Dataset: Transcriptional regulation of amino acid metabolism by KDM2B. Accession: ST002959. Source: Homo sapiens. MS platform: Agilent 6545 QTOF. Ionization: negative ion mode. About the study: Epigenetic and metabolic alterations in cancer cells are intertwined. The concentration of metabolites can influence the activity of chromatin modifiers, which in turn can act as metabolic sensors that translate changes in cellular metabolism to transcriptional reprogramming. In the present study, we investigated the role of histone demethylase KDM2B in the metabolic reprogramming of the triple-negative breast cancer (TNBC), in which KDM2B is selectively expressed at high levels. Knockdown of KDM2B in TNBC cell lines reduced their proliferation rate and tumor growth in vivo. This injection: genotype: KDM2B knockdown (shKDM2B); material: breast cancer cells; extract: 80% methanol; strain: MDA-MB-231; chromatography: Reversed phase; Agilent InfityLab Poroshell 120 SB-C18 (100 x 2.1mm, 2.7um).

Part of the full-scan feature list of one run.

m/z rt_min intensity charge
336.1565 6.03 6.5e5 1
293.1506 6.12 5.7e5 1
165.0180 6.18 5.5e5 1
261.1278 6.21 9.0e5 -
651.2925 6.21 5.7e5 2
129.0545 6.22 1.7e7 1
293.1148 6.24 6.4e5 1
440.1332 6.32 2.3e6 1
273.1453 6.32 1.8e6 1
219.5621 6.32 5.9e5 2
263.1406 6.36 2.1e6 1
232.1188 6.41 1.5e6 1
278.1245 6.41 7.6e5 1
268.0959 6.41 6.0e5 1
390.1681 6.48 7.7e5 1
121.0280 6.48 5.6e5 1
192.0657 6.68 2.8e6 1
243.1711 6.70 1.3e6 1
218.0303 6.71 5.5e5 -
327.1350 6.77 1.0e6 1
159.0654 6.77 4.9e5 1
187.0061 6.80 4.9e5 -
218.1029 6.81 6.3e5 -
455.0976 6.97 5.7e5 1
300.1933 7.01 5.2e5 1
362.1761 7.05 5.2e5 1
243.1711 7.11 4.3e6 1
279.1479 7.11 4.7e5 1
165.0181 7.13 6.8e5 1
168.9882 7.33 1.9e6 1
212.9785 7.33 1.5e6 1
277.1558 7.50 7.0e5 1
392.1826 7.65 1.4e6 1
373.2087 7.72 4.7e5 1
333.0920 7.78 7.0e6 1
289.1023 7.78 5.6e6 1
405.2506 7.78 3.1e6 1
369.0686 7.78 9.4e5 1
441.2277 7.78 6.3e5 1
277.1558 7.87 4.5e6 1
313.1328 7.87 4.7e5 1
392.1659 7.99 4.9e5 1
277.1558 8.01 1.1e6 1
209.0448 8.06 1.6e6 1
686.2830 8.06 6.0e5 1
527.2150 8.17 4.5e5 1
449.2405 8.19 6.7e5 1
311.1399 8.25 6.0e5 1
682.7733 8.41 5.0e5 2
202.1077 8.46 7.5e5 -
173.0809 8.47 1.5e6 1
357.2150 8.51 1.4e6 1
348.1925 8.63 5.5e5 1
171.0652 8.66 2.5e6 1
371.2301 8.68 2.6e6 1
364.1882 8.82 7.4e5 1
333.0919 8.82 6.7e5 1
374.2126 8.91 5.2e5 1
121.0280 8.92 6.0e5 1
642.7847 9.00 6.0e5 2
442.2669 9.13 1.2e6 1
560.2338 9.13 8.2e5 2
144.0653 9.22 1.4e6 -
379.0972 9.25 1.1e6 1
759.1817 9.27 5.5e5 1
640.1765 9.33 5.2e5 1
364.1883 9.37 9.8e5 1
609.2604 9.46 5.8e5 2
307.1125 9.54 1.4e7 1
351.1022 9.54 3.1e6 1
229.1341 9.54 6.4e5 1
343.0892 9.54 6.3e5 1
333.0920 9.82 7.0e5 1
553.2724 9.88 9.1e5 1
187.0965 9.95 5.7e6 1
353.0493 10.09 2.5e7 1
171.1017 10.13 6.2e5 1
454.1117 10.16 1.1e7 1
490.0876 10.16 4.4e5 1
769.4228 10.44 7.5e5 2
454.1116 10.44 6.4e5 1
298.9429 10.58 1.2e6 1
454.1116 10.77 9.3e5 1
214.1446 10.77 7.0e5 1
264.9915 10.85 7.0e5 -
454.1117 10.93 2.3e7 1
476.0929 10.93 5.9e5 1
308.9984 10.93 5.0e5 -
201.1126 11.07 7.7e5 1
365.1176 11.09 1.6e6 1
201.1126 11.23 2.3e6 1
723.4288 11.31 1.4e6 1
365.1176 11.38 5.4e5 1
373.0106 11.42 5.1e5 -
341.0042 11.55 5.1e5 -
291.0074 11.79 5.2e5 -
228.1601 11.89 4.2e6 1
174.9550 11.94 8.2e5 -
259.0009 11.99 4.3e5 -
256.9853 12.03 5.9e5 1
221.0254 12.10 5.3e5 -
259.1549 12.14 4.8e5 1
173.1172 12.18 6.5e5 -
215.1281 12.35 2.3e6 -
314.9884 12.53 7.5e5 1
357.0614 12.53 5.7e5 1
251.1285 12.56 6.4e5 1
514.2849 12.59 1.5e6 1
193.0861 12.59 1.4e6 1
881.5255 12.60 8.7e5 1
251.0919 12.66 1.2e6 1
207.1019 12.66 1.0e6 1
140.9926 12.75 5.3e5 -
253.1448 12.76 6.6e5 1
221.0258 12.86 6.4e5 -
881.5255 12.87 2.1e6 1
871.4957 12.87 5.4e5 1
242.1760 12.88 4.5e7 1
278.1530 12.88 1.9e6 1
310.1635 12.88 9.6e5 1
220.0292 12.88 6.3e5 -
391.0010 12.91 4.4e5 -
431.2292 13.11 4.6e5 1
262.0381 13.14 2.5e6 -
263.0343 13.14 1.7e6 -
306.0453 13.16 8.4e5 -
305.0491 13.16 6.4e5 -
420.2515 13.18 3.5e7 1
374.2454 13.18 6.5e6 1
410.2223 13.18 4.5e6 1
785.4749 13.18 5.7e5 1
795.5037 13.18 4.7e5 1
307.0411 13.19 4.7e5 -
333.0774 13.30 4.8e5 1
229.1439 13.31 2.8e6 1
261.0418 13.54 1.6e6 -
217.0344 13.54 1.5e6 -
260.0456 13.54 5.5e5 -
309.1711 13.66 1.2e6 1
293.1765 13.68 1.4e6 1
256.1919 13.75 5.4e5 1
293.1758 13.82 8.6e5 1
315.1817 13.83 8.9e5 1
224.0924 13.85 1.2e6 1
151.0214 13.86 6.6e5 -
194.0816 13.96 1.8e6 1
104.0195 14.03 6.9e5 -
243.1603 14.14 4.1e6 1
424.1187 14.18 4.7e5 -
405.0990 14.23 1.4e6 1
307.1955 14.32 1.2e6 -
514.2850 14.34 1.1e6 1
218.0309 14.37 3.0e6 -
285.1260 14.42 6.0e5 1
105.0157 14.48 1.4e6 -
270.2075 14.52 1.1e6 1
349.0720 14.57 1.8e7 1
233.0432 14.57 7.6e5 -
395.0767 14.58 2.5e6 1
219.0270 14.58 2.3e6 -
179.0090 14.72 5.2e5 1
266.1038 14.79 6.0e5 1
257.1759 14.87 1.2e6 1
481.1305 14.88 1.1e6 1
327.1640 14.89 4.4e5 1
365.0664 14.94 8.2e5 1
347.0932 14.94 1.5e6 1
381.2317 14.96 6.3e5 1
299.2594 14.98 7.5e5 -
387.2876 14.99 8.0e5 1
277.1810 15.11 1.7e6 1
215.1648 15.15 4.6e5 1
233.1545 15.18 4.7e5 1
205.0132 15.19 2.7e6 -
159.0074 15.19 4.4e5 -
425.1042 15.20 3.8e7 1
461.0795 15.20 8.5e5 1
493.0909 15.20 4.4e5 1
204.0172 15.22 2.0e6 -
277.0498 15.25 4.9e5 1
275.0575 15.25 4.9e5 -
277.1919 15.28 1.0e7 1
323.1981 15.28 2.3e6 1
313.1695 15.29 1.8e6 1
234.1862 15.29 1.2e6 1
275.1654 15.31 9.0e5 1
340.2038 15.37 1.0e6 -
232.0467 15.39 9.6e5 -
339.2001 15.43 5.1e6 -
221.1545 15.49 4.5e6 1
271.1915 15.49 1.0e6 1
423.1242 15.53 2.4e6 1
255.2330 15.53 1.8e6 1
441.0981 15.53 6.9e5 1
469.0939 15.59 1.6e6 1
363.0882 15.64 1.1e6 1
501.1355 15.69 5.4e6 1
305.1869 15.69 1.3e6 1
231.0499 15.78 4.9e5 -
235.1700 15.87 5.3e5 1
277.0497 15.91 5.0e5 -
250.1450 15.96 8.4e5 -
269.2126 16.00 1.9e6 1
285.2070 16.04 7.5e5 1
276.0540 16.07 7.9e5 -
439.1189 16.12 9.2e5 1
271.2280 16.16 1.6e6 1
177.0182 16.20 4.9e5 -
276.1606 16.22 8.2e5 1
427.0993 16.25 8.1e5 1
203.0203 16.29 4.9e5 -
517.1287 16.33 9.6e5 1
269.2125 16.33 6.6e5 1
265.1480 16.37 8.7e6 1
243.1962 16.40 6.7e5 1
351.2207 16.41 1.0e6 1
271.2277 16.45 5.4e5 -
269.2125 16.50 9.8e5 1
271.2277 16.59 6.8e5 1
503.1311 16.63 8.0e5 1
297.1530 16.68 1.6e6 1
269.2125 16.74 1.2e6 1
321.2111 16.78 4.3e6 1
271.2275 16.78 5.4e5 1
257.2120 16.92 7.3e5 1
297.2440 16.98 1.6e6 1
309.1738 16.98 9.1e5 1
269.2125 17.02 2.0e6 1
299.2593 17.02 9.8e5 1
395.2480 17.02 6.5e5 1
377.2730 17.05 6.8e5 -
279.1634 17.16 4.7e5 1
269.2485 17.35 9.1e5 1
383.3170 17.36 1.1e6 1
271.2279 17.37 2.6e6 1
297.2438 17.45 6.5e5 1
311.1685 17.46 3.2e6 1
433.3334 17.61 6.9e5 1
271.2276 17.66 1.7e6 1
297.2431 17.66 7.8e5 1
190.9277 17.77 9.4e5 -
285.2435 17.79 4.4e5 1
297.2435 17.90 1.3e6 1
293.1791 17.98 2.2e6 1
417.3413 17.99 2.1e6 -
431.3192 18.02 6.3e5 -
418.3441 18.02 5.8e5 -
458.3753 18.02 5.6e5 -
535.3864 18.12 3.8e6 1
457.3715 18.12 1.8e6 -
549.4005 18.12 1.1e6 -
397.3319 18.20 5.6e5 1
299.2593 18.22 1.4e6 1
197.8070 18.22 7.9e5 1
195.8100 18.22 6.4e5 -
191.8594 18.26 1.1e6 -
193.8567 18.26 1.0e6 -
160.8407 18.26 5.9e5 1
444.1054 18.26 4.4e5 1
473.2825 18.28 1.2e7 1
325.1846 18.30 5.0e6 1
283.2639 18.30 4.4e6 1
329.2692 18.30 1.3e6 1
567.5361 18.30 6.0e5 1
319.2409 18.30 5.9e5 1
491.3865 18.38 4.6e5 -
431.3191 18.45 5.5e5 1
177.0179 18.55 7.8e5 -
174.9551 18.62 2.2e6 -
235.0405 18.64 7.4e5 -
176.0217 18.64 6.8e5 -
233.0427 18.65 1.4e6 -
232.0465 18.66 1.8e6 -
277.0496 18.66 1.0e6 1
231.0499 18.66 9.3e5 -
190.0375 18.66 5.1e5 -
191.0337 18.68 6.4e5 -
119.0315 18.70 5.2e5 -
234.0448 18.71 6.9e5 -
140.9926 18.72 6.9e5 -
159.0074 18.73 1.1e6 1
275.0575 18.73 9.7e5 -
158.0108 18.73 7.4e5 -
162.8379 18.73 6.0e5 1
320.0607 18.73 5.4e5 -
247.0280 18.73 4.9e5 -
204.0166 18.75 4.7e6 -
249.0204 18.75 1.4e6 -
248.0244 18.75 1.4e6 -
105.0157 18.77 2.4e6 -
276.0536 18.77 1.4e6 -
104.0193 18.77 1.1e6 -
174.0232 18.77 6.3e5 -
131.0123 18.77 5.9e5 -
205.0132 18.78 6.7e6 -
218.0307 18.78 4.3e6 -
219.0272 18.78 3.7e6 -
263.0343 18.78 2.5e6 -
203.0203 18.78 1.2e6 -
151.0214 18.78 1.1e6 -
220.0289 18.78 1.1e6 -
221.0252 18.78 1.0e6 -
179.0136 18.78 5.3e5 1
150.0251 18.78 5.2e5 -
236.0411 18.78 5.2e5 -
261.0418 18.80 2.2e6 -
217.0343 18.80 2.1e6 -
260.0456 18.80 7.0e5 -
262.0378 18.82 3.6e6 -
216.0379 18.82 5.3e5 -
306.0446 18.84 1.1e6 -
305.0488 18.84 7.8e5 -
307.0409 18.89 6.2e5 -
195.0308 19.85 8.5e5 -
96.9585 19.91 3.2e6 -
505.9877 20.08 4.8e5 1
